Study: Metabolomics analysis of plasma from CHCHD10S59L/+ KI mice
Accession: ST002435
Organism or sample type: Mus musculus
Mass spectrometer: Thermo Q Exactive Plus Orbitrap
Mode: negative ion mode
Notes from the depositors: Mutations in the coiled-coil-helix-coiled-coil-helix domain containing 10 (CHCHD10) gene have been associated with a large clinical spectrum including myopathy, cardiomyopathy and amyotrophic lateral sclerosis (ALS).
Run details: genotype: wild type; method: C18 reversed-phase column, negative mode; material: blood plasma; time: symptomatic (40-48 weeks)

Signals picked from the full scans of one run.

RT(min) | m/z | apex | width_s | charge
13.10 | 115.932 | 2.5e5 | 6 | -
13.10 | 403.208 | 2.3e5 | 3 | 1
13.10 | 478.294 | 2.3e5 | 8 | 1
13.11 | 297.244 | 1.1e6 | 6 | -
13.11 | 321.244 | 1.6e5 | 3 | 1
13.13 | 271.228 | 5.1e5 | 4 | 1
13.15 | 114.933 | 7.2e5 | 9 | -
13.15 | 612.332 | 7.0e5 | 5 | -
13.15 | 367.247 | 2.3e5 | 6 | 1
13.15 | 317.952 | 2.1e5 | 23 | -
13.15 | 701.310 | 1.9e5 | 6 | -
13.15 | 680.319 | 1.7e5 | 2 | -
13.15 | 561.271 | 4.0e5 | 2 | 1
13.17 | 421.258 | 3.2e5 | 3 | 1
13.17 | 768.294 | 2.3e5 | 6 | -
13.17 | 613.334 | 2.1e5 | 5 | -
13.17 | 279.128 | 1.7e5 | 9 | -
13.17 | 700.307 | 5.3e5 | 6 | -
13.17 | 337.200 | 3.9e5 | 3 | 1
13.17 | 193.090 | 2.2e5 | 9 | -
13.17 | 499.271 | 1.6e5 | 6 | -
13.19 | 300.263 | 2.4e5 | 6 | -
13.20 | 198.931 | 4.1e5 | 42 | -
13.21 | 594.303 | 3.2e5 | 7 | -
13.21 | 499.293 | 2.4e5 | 7 | -
13.21 | 524.279 | 1.9e5 | 3 | 1
13.21 | 133.923 | 1.9e5 | 27 | -
13.21 | 514.285 | 1.6e5 | 6 | 1
13.21 | 298.247 | 2.0e5 | 3 | -
13.22 | 500.279 | 2.1e5 | 3 | -
13.23 | 476.279 | 2.7e5 | 4 | -
13.23 | 333.221 | 6.1e5 | 6 | 1
13.23 | 413.291 | 4.6e5 | 4 | 1
13.24 | 273.186 | 1.6e5 | 2 | -
13.24 | 498.290 | 8.3e5 | 7 | -
13.24 | 527.319 | 5.0e5 | 6 | -
13.25 | 407.281 | 6.5e5 | 3 | 1
13.25 | 465.214 | 3.5e5 | 20 | -
13.25 | 457.333 | 2.6e5 | 6 | 1
13.25 | 535.248 | 1.6e5 | 4 | 1
13.25 | 295.228 | 8.2e5 | 3 | 1
13.25 | 113.988 | 5.5e5 | 163 | -
13.25 | 443.350 | 4.3e5 | 3 | 1
13.25 | 100.925 | 4.2e5 | 12 | -
13.25 | 249.150 | 2.5e5 | 4 | -
13.25 | 114.989 | 2.0e5 | 17 | -
13.25 | 342.873 | 1.9e5 | 32 | -
13.25 | 399.222 | 1.7e5 | 13 | -
13.25 | 321.244 | 1.6e5 | 7 | -
13.27 | 100.932 | 5.0e5 | 3 | -
13.27 | 347.260 | 2.6e5 | 2 | 1
13.27 | 146.922 | 1.6e5 | 6 | -
13.27 | 243.197 | 4.0e5 | 22 | -
13.27 | 294.954 | 2.5e5 | 79 | -
13.27 | 698.390 | 2.1e5 | 4 | -
13.27 | 444.973 | 1.8e5 | 5 | -
13.27 | 401.255 | 1.6e5 | 2 | -
13.28 | 114.933 | 7.9e5 | 14 | -
13.28 | 134.894 | 3.2e5 | 19 | -
13.28 | 325.170 | 1.9e5 | 10 | -
13.28 | 696.374 | 1.7e5 | 3 | -
13.29 | 712.405 | 6.4e5 | 4 | 1
13.29 | 362.941 | 2.9e5 | 76 | -
13.29 | 115.932 | 2.1e5 | 3 | -
13.30 | 680.319 | 7.5e5 | 5 | 1
13.30 | 748.307 | 3.2e5 | 5 | 1
13.30 | 358.260 | 1.6e5 | 3 | -
13.30 | 724.307 | 4.3e5 | 5 | 1
13.30 | 351.203 | 3.6e5 | 4 | 1
13.30 | 209.085 | 1.9e5 | 11 | -
13.31 | 313.112 | 1.8e5 | 3 | -
13.32 | 614.337 | 3.9e5 | 6 | 1
13.32 | 117.918 | 1.1e6 | 1 | -
13.32 | 145.050 | 6.2e5 | 4 | -
13.32 | 657.323 | 4.0e5 | 5 | 1
13.32 | 710.390 | 2.4e5 | 4 | 1
13.32 | 651.280 | 2.3e5 | 7 | -
13.32 | 342.114 | 2.0e5 | 3 | -
13.33 | 701.310 | 8.1e5 | 8 | -
13.33 | 636.262 | 5.4e5 | 7 | 1
13.33 | 695.294 | 1.8e5 | 9 | 1
13.33 | 84.989 | 2.4e5 | 56 | -
13.33 | 519.252 | 2.1e5 | 3 | 1
13.34 | 567.340 | 5.7e5 | 7 | 1
13.34 | 100.925 | 2.8e5 | 1 | -
13.34 | 115.932 | 1.7e5 | 1 | -
13.34 | 763.281 | 1.6e5 | 7 | -
13.34 | 117.918 | 1.1e6 | 2 | -
13.34 | 554.303 | 8.7e5 | 7 | 1
13.34 | 634.325 | 5.4e5 | 8 | 1
13.34 | 650.278 | 5.0e5 | 7 | -
13.34 | 505.313 | 2.9e5 | 7 | 1
13.34 | 622.291 | 2.8e5 | 7 | -
13.35 | 768.294 | 8.1e5 | 9 | -
13.35 | 694.290 | 5.4e5 | 8 | -
13.35 | 437.291 | 5.2e5 | 3 | 1
13.35 | 415.271 | 3.7e5 | 3 | 1
13.35 | 100.932 | 2.0e5 | 3 | -
13.36 | 504.310 | 9.5e5 | 7 | -
13.36 | 256.156 | 5.0e5 | 10 | 1
13.36 | 762.278 | 4.0e5 | 8 | -
13.36 | 836.281 | 3.4e5 | 9 | -
13.36 | 702.313 | 2.1e5 | 6 | -
13.36 | 704.250 | 1.6e5 | 8 | -
13.36 | 555.279 | 1.6e5 | 4 | -
13.37 | 769.298 | 2.7e5 | 9 | -
13.37 | 303.233 | 2.0e5 | 4 | -
13.37 | 830.265 | 1.9e5 | 9 | -
13.38 | 536.295 | 3.6e5 | 3 | -
13.38 | 279.233 | 2.4e5 | 6 | -
13.38 | 412.307 | 2.3e5 | 2 | -
13.38 | 441.286 | 1.8e5 | 5 | -
13.38 | 224.129 | 5.6e5 | 9 | -
13.38 | 480.310 | 4.1e5 | 6 | -
13.38 | 512.295 | 3.4e5 | 4 | -
13.38 | 512.270 | 2.6e5 | 9 | -
13.38 | 340.156 | 1.9e5 | 2 | -
13.38 | 327.234 | 1.6e5 | 4 | -
13.39 | 442.257 | 3.4e5 | 19 | -
13.40 | 387.157 | 5.8e5 | 3 | 1
13.40 | 626.277 | 2.7e5 | 7 | 1
13.40 | 530.304 | 3.5e5 | 5 | -
13.40 | 680.416 | 2.0e5 | 5 | 1
13.41 | 543.340 | 1.9e5 | 5 | -
13.42 | 173.925 | 4.9e5 | 44 | -
13.42 | 369.244 | 4.7e5 | 3 | 1
13.43 | 463.292 | 7.3e5 | 4 | 1
13.43 | 738.421 | 6.1e5 | 5 | 1
13.43 | 398.328 | 1.7e5 | 4 | 1
13.44 | 407.203 | 2.1e5 | 3 | -
13.44 | 327.254 | 8.0e5 | 3 | 1
13.44 | 339.216 | 7.6e5 | 3 | 1
13.45 | 545.276 | 9.2e5 | 3 | 1
13.45 | 452.279 | 3.8e5 | 3 | 1
13.45 | 349.236 | 1.7e5 | 3 | -
13.45 | 485.280 | 4.9e5 | 21 | -
13.45 | 100.932 | 1.8e5 | 5 | -
13.46 | 498.290 | 9.4e5 | 7 | 1
13.46 | 423.276 | 2.6e5 | 3 | 1
13.46 | 383.292 | 2.2e5 | 3 | -
13.46 | 497.274 | 2.0e5 | 3 | -
13.47 | 552.331 | 1.1e6 | 8 | 1
13.47 | 421.297 | 6.1e5 | 3 | 1
13.47 | 295.228 | 3.5e5 | 3 | -
13.47 | 75.007 | 2.7e5 | 10 | -
13.47 | 690.400 | 2.5e5 | 5 | 1
13.47 | 620.319 | 2.1e5 | 7 | -
13.48 | 495.381 | 1.6e5 | 3 | 1
13.49 | 529.305 | 2.2e5 | 12 | -
13.49 | 398.328 | 2.0e5 | 3 | -
13.50 | 413.292 | 1.9e5 | 3 | -
13.50 | 100.925 | 4.0e5 | 22 | -
13.50 | 664.384 | 1.8e5 | 5 | 1
13.50 | 342.171 | 1.8e5 | 3 | -
13.50 | 508.877 | 1.8e5 | 6 | -
13.50 | 337.239 | 1.8e5 | 3 | -
13.50 | 486.283 | 1.7e5 | 12 | -
13.51 | 520.911 | 4.1e5 | 7 | -
13.51 | 440.889 | 2.3e5 | 6 | -
13.51 | 588.898 | 2.3e5 | 7 | -
13.51 | 279.128 | 1.8e5 | 6 | -
13.51 | 379.156 | 3.4e5 | 5 | 1
13.51 | 582.882 | 3.1e5 | 7 | -
13.51 | 323.259 | 2.7e5 | 5 | -
13.51 | 297.244 | 3.8e5 | 3 | -
13.51 | 299.259 | 2.3e5 | 3 | 1
13.52 | 612.353 | 4.6e5 | 4 | 1
13.53 | 421.227 | 2.9e5 | 28 | 1
13.53 | 287.223 | 2.1e5 | 3 | -
13.53 | 488.324 | 2.4e5 | 4 | 1
13.53 | 678.400 | 1.7e5 | 6 | -
13.55 | 491.302 | 2.0e5 | 3 | -
13.55 | 451.307 | 1.9e5 | 3 | 1
13.55 | 467.302 | 2.1e5 | 3 | 1
13.56 | 89.023 | 1.1e6 | 3 | 1
13.56 | 531.306 | 4.4e5 | 9 | -
13.56 | 496.274 | 2.6e5 | 7 | -
13.56 | 532.299 | 5.4e5 | 9 | -
13.56 | 443.302 | 4.5e5 | 3 | 1
13.56 | 614.264 | 1.6e5 | 6 | -
13.57 | 379.235 | 5.9e5 | 6 | 1
13.57 | 207.051 | 4.0e5 | 42 | -
13.57 | 539.994 | 1.8e5 | 4 | -
13.58 | 544.343 | 2.1e5 | 8 | -
13.58 | 333.229 | 2.1e5 | 8 | -
13.58 | 568.354 | 1.9e5 | 2 | -
13.58 | 641.474 | 1.8e5 | 3 | -
13.58 | 533.303 | 1.7e5 | 9 | -
13.59 | 256.156 | 6.8e5 | 12 | -
13.59 | 171.946 | 1.7e5 | 9 | -
13.59 | 481.313 | 7.7e5 | 9 | -
13.59 | 613.265 | 4.6e5 | 10 | -
13.59 | 149.027 | 1.7e5 | 8 | -
13.59 | 531.287 | 3.4e5 | 6 | -
13.60 | 670.395 | 6.9e5 | 5 | 1
13.60 | 255.233 | 5.2e5 | 7 | -
13.60 | 416.302 | 2.1e5 | 3 | -
13.60 | 612.261 | 1.0e6 | 11 | -
13.60 | 540.666 | 1.9e5 | 3 | -
13.60 | 417.286 | 1.8e5 | 7 | -
